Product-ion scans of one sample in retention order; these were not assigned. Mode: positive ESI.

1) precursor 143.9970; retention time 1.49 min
strong:
84.9618	98.1025	98.9669	102.9703	112.0252	120.9818	122.0277	124.9679	125.9522	125.9857	126.0031	126.9807	143.9957

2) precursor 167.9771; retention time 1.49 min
strong:
84.9595	98.9557	116.9635	122.9403	125.9886	126.9448	135.0378	136.9623	139.0503	139.9829	140.9747	144.9629	151.0939	156.0625	157.0152	162.0014	162.0298	167.9778

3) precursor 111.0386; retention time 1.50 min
strong:
87.0016	88.0222	97.0106	97.0281	98.0710	99.0124	100.0392	100.1075	109.0391

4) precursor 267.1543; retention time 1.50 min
weak:
186.1059	207.1841	208.0952	245.0601	250.1375	259.9867
strong:
125.0968	127.0793	153.0593	180.9534	189.1260	198.9064	207.1355	213.1039	221.0566	257.8943	258.0668	267.1567

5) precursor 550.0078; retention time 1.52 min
strong:
185.9296	229.9201	233.0831	245.8544	261.1131	337.1005	338.1045	339.1076	342.9260	348.9832	354.8911	485.8190	492.1322	507.2155	509.9955	519.5060	526.9950	540.0269

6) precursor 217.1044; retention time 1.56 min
strong:
84.9558	85.0988	105.0328	123.1166	143.9909	146.9596	157.0798	161.0542	172.1021	176.9347	185.0035	185.1117	193.0836	195.0492	196.1400	204.0537	215.0527	217.1041

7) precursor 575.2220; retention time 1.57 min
strong:
239.0622	262.1151	317.3578	337.1061	337.1405	338.1138	365.1329	387.2610	415.0396	500.0540	528.5424	531.3113	531.9852	533.3205	536.9861	537.7374	552.5287	562.0070

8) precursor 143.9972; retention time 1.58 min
weak:
78.9541
strong:
84.9596	98.9787	102.9693	103.0510	116.9699	125.9865	127.0792	128.0673	144.0007

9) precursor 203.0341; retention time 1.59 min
strong:
84.9617	97.9922	100.0239	115.9828	143.0335	143.9995	144.0411	144.1079	144.9899	160.9761	162.9979	167.9646	178.9990	180.0257	185.0306	185.1442	191.1299	197.0461

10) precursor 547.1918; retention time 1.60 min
strong:
135.1163	189.0247	212.0342	233.0757	247.8942	264.8951	285.0654	296.0965	315.9110	321.9272	337.1030	450.3088	501.4957	519.0010	520.9731	526.4968	527.0012	527.4918

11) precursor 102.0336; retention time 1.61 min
weak:
79.0390	82.9755	90.0059	90.9288	93.9798
strong:
79.0182	88.0071	88.0234	91.0274	97.0271	100.0373

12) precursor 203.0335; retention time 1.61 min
strong:
97.9925	110.0066	118.9391	128.0763	131.9528	133.0169	139.9802	143.9964	144.0959	144.9923	162.0066	162.9420	179.1180	181.0684	184.9711	186.0841	186.9584	197.0126

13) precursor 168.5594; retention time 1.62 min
strong:
80.9505	81.0704	85.0016	98.9540	102.9682	105.0329	111.0412	116.9634	121.9700	122.9799	124.0449	126.9739	126.9931	132.0921	133.0146	139.9802	146.9645	149.9684

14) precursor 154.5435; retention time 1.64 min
strong:
98.0020	98.0532	105.0317	109.0972	113.0616	113.9682	137.0600	143.0311	147.0392	151.0563	151.9911	152.0375

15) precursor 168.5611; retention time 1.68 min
strong:
89.0596	98.9550	105.0302	110.0086	126.9918	127.1195	133.0994	136.9598	140.0225	141.0549	141.9773	144.0004	149.9662	151.0391	157.0275	157.0649	162.0119	164.9965

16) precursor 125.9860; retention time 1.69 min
strong:
84.9594	97.1007	102.9722	108.9912

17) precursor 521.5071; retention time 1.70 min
strong:
237.8986	240.9194	267.1519	281.1380	305.1450	312.0428	315.0634	352.7667	376.1328	442.4914	453.9443	455.2330	473.3102	476.0825	498.4873	498.5524	507.4960	518.8197

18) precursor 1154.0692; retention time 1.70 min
strong:
92.0145	231.1909	232.2684	233.0788	234.0794	261.1096	331.0247	389.8633	430.0089	515.1174	648.4879	663.9091	908.3849	961.9252	994.2510	1057.8717	1057.9447	1111.1045

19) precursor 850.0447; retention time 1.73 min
strong:
230.9371	282.9544	348.9718	359.9426	368.0599	429.4360	505.9309	514.4363	542.4133	560.4150	563.8090	653.6725	655.9824	675.9744	785.9301	807.9976	809.0038	850.0463

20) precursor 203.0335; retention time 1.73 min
strong:
84.9576	121.1020	140.9675	144.0009	144.1019	149.0227	152.0254	160.9898	162.0037	163.0214	177.0141	177.1120	180.1065	182.1213	184.0420	184.0960	187.0970	188.1183

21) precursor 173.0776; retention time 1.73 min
strong:
84.9595	87.0392	99.0282	104.0098	109.0971	114.0915	116.9612	129.0298	130.0322	130.1592	143.9988	150.0111	155.1249	155.9829	167.9748	173.0775

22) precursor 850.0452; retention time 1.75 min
strong:
171.0890	175.9919	233.0872	246.9215	254.9778	268.0138	299.9301	319.9202	431.9488	474.9683	540.4147	563.9625	622.1548	716.4820	732.5040	807.9954	823.6834	850.0513

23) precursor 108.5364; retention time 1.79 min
strong:
79.0213	87.0018	88.0232	107.0181

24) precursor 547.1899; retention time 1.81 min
strong:
113.9640	115.9581	230.0045	233.0762	237.9385	261.1162	300.8951	317.9285	337.1042	338.1075	413.9955	451.9980	470.8956	474.9381	507.0900	520.8915	526.9899	533.5457

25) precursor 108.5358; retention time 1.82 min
strong:
87.0024	89.9645	96.0398	97.0243	97.9900

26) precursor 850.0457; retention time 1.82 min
strong:
236.9613	269.0142	320.9205	329.9731	360.0221	367.1530	391.9312	451.9474	462.8624	488.2849	515.9529	671.4357	677.0164	756.2190	808.0016	808.1052	809.0029	850.0414

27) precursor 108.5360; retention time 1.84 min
strong:
88.5089	89.5049	97.0269	97.9962	98.5117	106.5394

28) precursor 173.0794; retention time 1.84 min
strong:
84.9619	89.0128	113.9385	114.0914	125.9903	126.9358	134.0070	143.9910	150.0147	155.1026	160.0743	173.0781

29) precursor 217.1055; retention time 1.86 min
weak:
112.9855	136.9319
strong:
113.9618	134.9407	140.1049	148.9742	153.9953	158.0807	159.1022	176.9321	177.9809	187.0508	194.9392	199.9480	204.0565	205.0689	212.2126	217.1037

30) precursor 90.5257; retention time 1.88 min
weak:
79.0708	79.8808
strong:
75.0137	79.0185	80.0194	88.0027	88.0220

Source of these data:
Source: Homo sapiens
Acquired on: maXis (Bruker Daltonics maXis series)
Preparation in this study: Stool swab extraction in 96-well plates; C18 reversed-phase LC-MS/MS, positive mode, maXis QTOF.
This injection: material: human stool
Data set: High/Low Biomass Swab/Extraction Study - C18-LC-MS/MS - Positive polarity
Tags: HighBiomass, LowBiomass
